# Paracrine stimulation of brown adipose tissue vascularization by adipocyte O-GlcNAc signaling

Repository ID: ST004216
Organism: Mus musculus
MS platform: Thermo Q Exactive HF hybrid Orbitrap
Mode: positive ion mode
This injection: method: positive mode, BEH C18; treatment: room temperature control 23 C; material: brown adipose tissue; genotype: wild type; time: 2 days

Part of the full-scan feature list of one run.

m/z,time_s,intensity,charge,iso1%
161.9698,8,5.9e5,-,-
143.9592,8,9.1e5,-,-
128.9510,11,3.9e6,-,-
128.9509,12,4.1e6,-,-
143.9592,14,9.4e5,-,-
113.9639,16,2.4e6,-,-
128.9509,18,4.3e6,-,-
128.9509,21,4.4e6,-,-
113.9639,21,2.4e6,-,-
161.9698,21,6.5e5,-,-
118.0864,22,2.6e6,-,-
118.0864,24,2.6e6,-,-
113.9639,24,2.5e6,-,-
158.9616,25,1.7e6,-,-
190.9878,25,1.6e6,-,-
113.9639,27,2.4e6,-,-
114.9717,27,1.9e6,-,-
128.9509,30,4.3e6,-,-
158.9616,30,1.7e6,-,-
161.9698,30,6.1e5,-,-
128.0194,31,2.6e6,-,-
110.0088,31,2.0e6,-,-
119.0191,33,3.4e6,1,1
86.9929,33,2.6e6,-,-
101.0085,33,2.5e6,1,1
111.0097,33,2.4e6,1,7
151.0355,33,2.0e6,1,5
142.0352,33,2.0e6,1,4
130.0861,33,1.6e6,-,-
105.0035,33,1.6e6,1,15
143.9592,33,1.5e6,-,-
132.9984,33,1.2e6,1,14
116.9721,33,1.2e6,-,-
114.9878,33,8.9e5,1,13
156.0144,33,7.5e5,1,11
146.0301,33,6.0e5,-,-
147.0141,33,5.2e5,1,13
88.9904,33,4.7e5,-,-
90.5260,33,4.6e5,-,-
120.0199,33,4.4e5,-,-
87.9937,33,3.8e5,-,-
133.0348,33,3.7e5,-,-
168.4447,33,3.6e5,3,27
102.0093,33,3.4e5,-,-
202.6292,33,3.3e5,2,21
161.0297,33,3.2e5,-,-
149.5976,33,3.1e5,-,-
195.6214,33,3.0e5,-,-
100.0245,33,2.8e5,-,-
204.1346,33,3.8e5,-,-
200.1033,33,3.3e5,-,-
148.1163,34,4.9e6,1,2
84.0809,34,2.2e6,1,6
95.0605,34,2.0e6,1,6
129.1024,34,1.3e6,-,-
109.0763,34,1.0e6,1,6
133.0973,34,9.5e5,-,-
191.1393,34,6.9e5,-,-
129.5763,34,4.9e5,-,-
213.0984,34,3.4e5,-,-
149.1172,34,2.9e5,-,-
110.0714,34,1.5e6,-,-
140.0684,34,6.1e5,-,-
161.1287,34,4.6e5,-,-
309.1656,34,4.1e5,-,-
298.1873,34,3.5e5,-,-
207.0509,35,4.8e6,1,7
191.0770,35,4.3e6,-,-
189.1601,35,3.5e6,1,9
104.1068,35,2.6e6,-,-
343.0254,35,2.4e6,-,-
178.0589,35,2.3e6,-,-
185.0690,35,1.6e6,-,-
84.9114,35,1.4e6,-,-
200.0410,35,1.4e6,-,-
239.1504,35,1.1e6,1,12
327.0515,35,1.1e6,-,-
164.0742,35,5.3e5,-,-
546.9889,35,4.9e5,-,-
195.1608,35,4.6e5,-,-
268.1632,35,4.1e5,-,-
175.1443,35,3.1e5,-,-
147.1099,35,2.8e5,-,-
158.9643,35,3.4e6,-,-
246.1813,35,2.2e6,1,12
358.9994,35,2.0e6,1,8
216.0148,35,1.9e6,1,8
223.0248,35,1.9e6,-,-
362.9263,35,8.8e5,-,-
294.9389,35,8.7e5,-,-
374.9733,35,7.1e5,-,-
562.9621,35,7.0e5,-,-
494.9749,35,7.0e5,-,-
351.9894,35,6.6e5,-,-
430.9140,35,5.6e5,-,-
426.9871,35,5.4e5,-,-
650.8505,35,3.7e5,-,-
646.9235,35,3.2e5,-,-
630.9492,35,3.0e5,-,-
336.0154,35,2.8e5,-,-
498.9018,35,2.8e5,-,-
268.0281,35,2.8e5,-,-
174.9383,36,4.6e6,1,3
310.9128,36,3.8e6,1,5
378.9003,36,3.7e6,1,6
123.5944,36,3.6e6,3,13
546.8242,36,3.0e6,1,8
530.8500,36,2.3e6,1,8
446.8880,36,2.2e6,-,-
614.8105,36,2.0e6,1,11
192.9104,36,1.6e6,-,-
194.0330,36,1.4e6,-,-
598.8373,36,1.4e6,-,-
682.7977,36,1.2e6,1,12
578.7714,36,1.1e6,-,-
514.8760,36,9.8e5,-,-
766.7591,36,9.5e5,-,-
284.1371,36,9.1e5,-,-
750.7849,36,9.0e5,-,-
666.8246,36,7.6e5,-,-
782.7331,36,7.5e5,-,-
582.8632,36,6.2e5,-,-
818.7731,36,6.2e5,-,-
319.0181,36,6.1e5,-,-
834.7478,36,6.1e5,-,-
360.8328,36,5.7e5,-,-
850.7204,36,5.3e5,-,-
734.8115,36,5.2e5,-,-
578.9363,36,5.0e5,-,-
510.9491,36,4.9e5,-,-
284.0020,36,4.2e5,-,-
444.7942,36,3.8e5,-,-
278.8695,36,3.7e5,-,-
902.7347,36,3.4e5,-,-
442.9611,36,3.2e5,-,-
716.7440,36,2.8e5,-,-
426.8223,37,4.3e6,1,6
197.1012,37,3.7e6,1,6
251.0308,37,3.0e6,1,5
562.7973,37,2.7e6,1,6
358.8347,37,2.4e6,-,-
510.7843,37,2.0e6,-,-
630.7846,37,2.0e6,1,12
84.9114,37,1.9e6,-,-
208.8843,37,1.6e6,-,-
698.7719,37,1.3e6,1,14
646.7587,37,1.2e6,-,-
442.7963,37,1.1e6,-,-
714.7460,37,9.5e5,-,-
231.9887,37,9.4e5,-,-
387.0056,37,9.3e5,-,-
371.0316,37,9.3e5,-,-
86.9088,37,7.7e5,-,-
303.0442,37,7.4e5,-,-
512.7821,37,6.2e5,-,-
367.9634,37,6.1e5,-,-
162.1232,37,5.6e5,-,-
402.9796,37,5.0e5,-,-
108.9489,37,4.7e5,-,-
287.0702,37,3.9e5,-,-
454.9934,37,3.9e5,-,-
355.0577,37,3.6e5,-,-
299.9759,37,3.6e5,-,-
648.7569,37,3.6e5,-,-
522.9813,37,3.6e5,-,-
580.7694,37,3.4e5,-,-
526.7584,37,3.4e5,-,-
104.0992,37,3.4e5,-,-
784.7315,37,3.2e5,-,-
196.0486,37,3.0e5,-,-
435.9510,37,3.0e5,-,-
439.0194,37,2.9e5,-,-
124.0961,37,5.7e5,-,-
229.1548,37,4.8e5,-,-
201.9340,38,4.3e6,-,-
200.0687,38,3.1e6,-,-
176.1163,38,9.3e5,-,-
383.1160,38,4.7e6,-,-
238.0452,38,4.5e6,-,-
133.0597,38,4.4e6,1,12
155.0429,38,3.6e6,-,-
254.0192,38,2.9e6,-,-
206.0555,38,1.7e6,-,-
137.0711,38,1.6e6,-,-
345.0780,38,1.4e6,-,-
222.0294,38,1.3e6,-,-
435.9893,38,1.2e6,-,-
189.1349,38,1.2e6,-,-
420.0153,38,9.6e5,-,-
138.5997,38,8.4e5,-,-
133.5613,38,6.8e5,-,-
144.0480,38,6.6e5,-,-
310.9744,38,5.9e5,-,-
331.0699,38,4.1e5,-,-
190.0824,38,3.9e5,-,-
224.1130,38,3.4e5,-,-
398.0332,39,4.5e6,-,-
523.0488,39,3.3e6,-,-
276.1077,39,3.2e6,-,-
201.0542,39,2.7e6,-,-
273.0185,39,2.3e6,-,-
142.0266,39,2.3e6,-,-
414.0072,39,1.8e6,-,-
173.0430,39,1.6e6,-,-
539.0230,39,1.5e6,-,-
773.0773,39,1.4e6,-,-
481.0944,39,1.3e6,-,-
101.0711,39,1.3e6,-,-
160.0972,39,1.2e6,-,-
256.1028,39,1.1e6,-,-
165.9760,39,1.0e6,-,-
405.1066,39,9.8e5,-,-
328.0672,39,9.7e5,-,-
142.0477,39,6.4e5,-,-
606.1097,39,6.2e5,-,-
389.1320,39,6.0e5,-,-
108.0115,39,5.8e5,-,-
151.0973,39,5.6e5,-,-
87.0554,39,5.5e5,-,-
204.0981,39,5.5e5,-,-
161.5448,39,5.5e5,-,-
267.0408,39,5.5e5,-,-
165.9738,39,4.4e5,-,-
103.0391,39,4.4e5,-,-
131.0472,39,3.4e5,-,-
127.0192,39,3.4e5,-,-
517.0709,39,3.1e5,-,-
74.0601,39,5.0e6,-,-
291.1299,39,3.7e6,-,-
132.0657,39,3.6e6,-,-
134.1177,39,3.2e6,-,-
110.0272,39,3.2e6,-,-
272.0893,39,2.8e6,-,-
501.0666,39,1.7e6,-,-
376.0512,39,1.5e6,-,-
323.2176,39,1.5e6,-,-
198.0529,39,1.2e6,-,-
76.0758,39,1.1e6,-,-
495.1102,39,9.8e5,-,-
515.2138,39,9.5e5,-,-
626.0808,39,9.4e5,-,-
591.1078,39,9.0e5,-,-
270.1184,39,8.5e5,-,-
465.0992,39,7.6e5,-,-
522.1212,39,7.2e5,-,-
124.9999,39,6.9e5,-,-
81.0336,39,6.8e5,-,-
306.0852,39,6.3e5,-,-
335.1350,39,5.1e5,-,-
127.0215,39,4.8e5,-,-
341.0777,39,4.8e5,-,-
716.1219,39,4.3e5,-,-
98.9843,39,4.0e5,-,-
428.9628,39,3.9e5,-,-
303.9480,39,3.7e5,-,-
290.0999,39,3.5e5,-,-
159.0767,40,4.0e6,1,9
245.0803,40,3.7e6,-,-
273.0751,40,2.4e6,-,-
523.1054,40,2.3e6,-,-
193.1550,40,2.3e6,-,-
181.0709,40,1.5e6,-,-
259.1072,40,1.1e6,-,-
170.0425,40,7.9e5,-,-
648.1196,40,7.6e5,-,-
466.0930,40,6.9e5,-,-
127.0392,40,6.5e5,-,-
234.1087,40,6.2e5,-,-
244.1657,40,3.4e5,-,-
186.0166,40,3.4e5,-,-
773.1333,40,3.1e5,-,-
166.0535,40,4.9e6,-,-
192.1233,40,4.8e6,-,-
259.0595,40,4.1e6,1,8
88.0394,40,2.9e6,-,-
235.1654,40,2.0e6,-,-
177.0872,40,1.6e6,-,-
156.0423,40,1.4e6,-,-
219.1705,40,1.2e6,-,-
309.1292,40,1.2e6,-,-
109.0286,40,1.0e6,-,-
509.0895,40,9.8e5,-,-
288.0748,40,9.6e5,-,-
198.0975,40,9.6e5,-,-
174.1127,40,6.5e5,-,-
270.0641,40,6.3e5,-,-
129.0660,40,6.2e5,-,-
191.0665,40,5.6e5,-,-
149.0577,40,5.1e5,-,-
234.0974,40,4.7e5,-,-
152.0708,40,4.2e5,-,-
156.0269,40,3.9e5,-,-
484.0122,40,3.0e5,-,-
251.1966,41,4.5e6,-,-
389.1797,41,2.6e6,-,-
489.1153,41,1.2e6,-,-
154.0589,41,1.0e6,-,-
262.1035,41,9.8e5,-,-
170.0328,41,9.7e5,-,-
74.0238,41,8.2e5,-,-
148.0573,41,5.5e5,-,-
447.0682,41,5.1e5,-,-
97.0286,41,4.6e5,-,-
260.0531,41,3.5e5,-,-
132.0802,41,4.9e6,-,-
205.0822,41,2.5e6,-,-
148.1334,41,2.2e6,-,-
191.1029,41,1.8e6,-,-
132.0819,41,1.6e6,-,-
161.0923,41,1.2e6,-,-
361.1653,41,1.1e6,-,-
235.0926,41,1.1e6,-,-
132.0811,41,1.1e6,-,-
222.0974,41,1.0e6,-,-
104.0708,41,8.1e5,-,-
270.1101,41,6.5e5,-,-
245.0611,41,6.3e5,-,-
186.0764,41,5.4e5,-,-
159.0515,41,5.1e5,-,-
114.0551,41,5.0e5,-,-
255.1452,41,3.6e5,-,-
171.1131,41,3.1e5,-,-
202.0825,41,2.8e5,-,-
167.1181,42,4.9e6,-,-
75.0442,42,4.8e6,-,-
229.0881,42,4.5e6,2,18
203.1394,42,4.4e6,-,-
214.0515,42,4.1e6,-,-
193.0684,42,3.7e6,2,16
324.0591,42,3.7e6,1,10
93.0548,42,3.4e6,-,-
427.0954,42,2.8e6,1,12
187.1080,42,2.5e6,-,-
144.0658,42,2.4e6,-,-
262.1286,42,2.3e6,-,-
175.1080,42,2.0e6,-,-
176.1396,42,1.9e6,-,-
186.1062,42,1.7e6,-,-
189.1237,42,1.7e6,-,-
245.1134,42,1.7e6,-,-
166.0865,42,1.6e6,-,-
385.1289,42,1.6e6,-,-
268.1041,42,1.5e6,-,-
148.0970,42,1.4e6,-,-
277.2123,42,1.4e6,-,-
233.1498,42,1.4e6,-,-
282.1191,42,1.3e6,-,-
124.0525,42,1.2e6,-,-
219.0977,42,1.1e6,-,-
138.0528,42,1.1e6,-,-
284.0990,42,1.0e6,-,-
252.1086,42,9.9e5,-,-
144.1022,42,9.6e5,-,-
229.1549,42,9.5e5,-,-
136.0619,42,9.4e5,-,-
260.1242,42,9.4e5,-,-
170.0656,42,9.4e5,-,-
380.1314,42,8.2e5,-,-
288.1190,42,8.1e5,-,-
120.0145,42,8.0e5,-,-
400.1576,42,7.8e5,-,-
205.1008,42,7.7e5,-,-
321.2020,42,7.7e5,-,-
206.1389,42,7.3e5,-,-
217.1185,42,7.3e5,-,-
263.0875,42,7.1e5,-,-
210.0893,42,7.0e5,-,-
449.0740,42,7.0e5,-,-
131.0108,42,6.9e5,-,-
130.0978,42,6.7e5,-,-
241.0854,42,6.6e5,-,-
242.1136,42,6.6e5,-,-
192.0566,42,6.5e5,-,-
355.1105,42,6.4e5,-,-
226.1052,42,6.3e5,-,-
274.1398,42,6.2e5,-,-
276.1190,42,5.8e5,-,-
195.1236,42,5.2e5,-,-
145.0497,42,5.1e5,-,-
252.0778,42,5.0e5,-,-
246.1449,42,5.0e5,-,-
214.5531,42,4.8e5,-,-
261.1558,42,4.7e5,-,-
146.0814,42,4.6e5,-,-
332.1452,42,4.5e5,-,-
370.0915,42,4.4e5,-,-
277.1032,42,4.4e5,-,-
270.1449,42,4.3e5,-,-
301.1509,42,3.8e5,-,-
247.1290,42,3.7e5,-,-
158.1179,42,3.4e5,-,-
189.9925,42,3.3e5,-,-
174.0764,42,3.2e5,-,-
268.0518,42,3.1e5,-,-
280.1391,42,2.9e6,1,15
213.1236,42,2.8e6,-,-
212.0590,42,2.7e6,-,-
245.0770,42,2.3e6,1,15
138.0430,42,1.7e6,-,-
241.1548,42,1.5e6,-,-
